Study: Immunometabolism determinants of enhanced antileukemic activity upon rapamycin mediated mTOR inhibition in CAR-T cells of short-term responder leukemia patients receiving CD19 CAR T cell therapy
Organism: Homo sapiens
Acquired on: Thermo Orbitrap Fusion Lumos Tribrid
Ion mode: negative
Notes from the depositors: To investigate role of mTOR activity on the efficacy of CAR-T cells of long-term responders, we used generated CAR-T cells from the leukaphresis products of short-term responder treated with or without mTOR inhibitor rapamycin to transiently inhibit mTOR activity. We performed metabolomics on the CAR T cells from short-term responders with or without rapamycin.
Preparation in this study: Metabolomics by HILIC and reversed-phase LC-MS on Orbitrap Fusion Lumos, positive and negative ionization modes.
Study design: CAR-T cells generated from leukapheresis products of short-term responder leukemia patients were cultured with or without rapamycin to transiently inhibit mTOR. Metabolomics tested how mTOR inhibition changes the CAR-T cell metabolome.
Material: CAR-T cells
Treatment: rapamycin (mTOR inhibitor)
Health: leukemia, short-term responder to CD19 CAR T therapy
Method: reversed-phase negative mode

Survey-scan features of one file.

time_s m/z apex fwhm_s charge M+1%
995 460.9871 2.9e5 47 - -
996 322.9772 5.3e5 34 - -
996 288.9916 4.8e5 99 - -
996 342.9831 4.2e5 74 - -
996 190.9937 3.9e5 106 - -
996 617.0251 3.9e5 100 - -
996 593.0250 3.6e5 3 - -
996 571.0023 3.5e5 35 - -
996 591.0093 3.2e5 46 - -
996 632.9991 2.6e5 12 - -
996 531.0464 2.5e5 18 - -
996 511.0024 6.4e5 67 - -
996 410.9901 4.6e5 59 - -
996 414.9843 4.1e5 41 - -
996 571.0218 3.0e5 45 - -
996 743.0316 2.9e5 22 - -
996 441.0365 2.8e5 86 - -
996 162.9825 2.7e5 38 - -
997 352.9865 7.1e5 34 - -
997 266.9867 6.5e5 73 - -
997 278.9873 5.4e5 34 - -
997 328.9857 4.3e5 72 - -
997 627.0290 3.4e5 64 - -
998 509.0059 5.3e5 90 - -
998 526.9965 3.8e5 34 - -
998 574.9956 2.6e5 6 - -
998 438.9836 2.5e5 10 - -
998 276.9913 6.6e5 104 - -
998 545.0249 6.5e5 94 - -
998 569.0235 6.2e5 123 - -
998 521.0057 6.0e5 85 - -
998 535.0214 5.8e5 80 - -
998 424.9871 4.8e5 35 - -
998 548.9995 4.5e5 57 - -
998 244.9850 3.8e5 58 - -
998 540.9926 3.6e5 89 - -
998 733.0278 3.5e5 35 - -
998 693.0359 3.5e5 36 - -
998 603.0091 3.3e5 54 - -
998 389.0227 3.2e5 115 - -
998 340.2032 3.1e5 19 - -
998 378.9833 3.1e5 64 - -
998 583.0209 2.5e5 13 - -
999 377.0042 7.1e5 90 - -
999 495.0279 7.0e5 96 - -
999 561.0368 6.8e5 96 - -
999 312.9910 6.7e5 35 - -
999 318.9824 6.5e5 59 - -
999 432.9935 6.4e5 64 - -
999 523.0019 6.4e5 89 - -
999 525.0184 6.3e5 91 - -
999 345.0156 6.3e5 83 - -
999 456.9932 6.2e5 55 - -
999 420.9927 6.2e5 49 - -
999 404.9992 6.1e5 85 - -
999 372.9913 6.0e5 34 - -
999 348.9920 5.9e5 99 - -
999 360.9919 5.6e5 60 - -
999 446.9903 5.4e5 35 - -
999 541.0126 5.3e5 87 - -
999 587.0143 5.3e5 100 - -
999 553.0122 5.2e5 64 - -
999 480.9927 4.9e5 44 - -
999 404.9806 4.8e5 31 - -
999 559.0210 4.8e5 102 - -
999 340.9849 4.7e5 56 - -
999 402.9843 4.4e5 55 - -
999 294.1825 4.4e5 23 - -
999 514.9961 4.3e5 35 - -
999 679.0208 4.3e5 90 - -
999 581.0057 4.2e5 58 - -
999 364.9860 4.2e5 76 - -
999 297.1531 4.0e5 30 - -
999 573.0191 4.0e5 36 - -
999 538.9962 3.7e5 60 - -
999 605.0049 3.5e5 72 - -
999 599.0149 3.4e5 19 - -
999 593.0436 3.4e5 16 - -
999 372.9741 3.3e5 14 - -
999 173.0031 3.2e5 118 - -
999 443.0335 3.0e5 112 - -
999 243.0061 3.0e5 13 - -
999 330.9824 3.0e5 56 - -
999 320.9800 2.9e5 38 - -
999 142.9926 2.7e5 68 - -
999 581.0441 2.3e5 5 - -
999 437.0053 7.1e5 59 - -
999 563.0151 7.1e5 59 - -
999 459.0093 7.1e5 34 - -
999 312.1721 6.7e5 21 - -
999 398.9897 6.6e5 60 - -
999 387.0073 6.6e5 84 - -
999 436.9867 6.5e5 36 - -
999 292.9851 6.4e5 57 - -
999 394.9956 6.3e5 88 - -
999 497.0058 6.2e5 82 - -
999 517.0307 6.1e5 76 - -
999 476.9998 6.0e5 57 - -
999 555.0079 6.0e5 93 - -
999 467.0337 5.8e5 88 - -
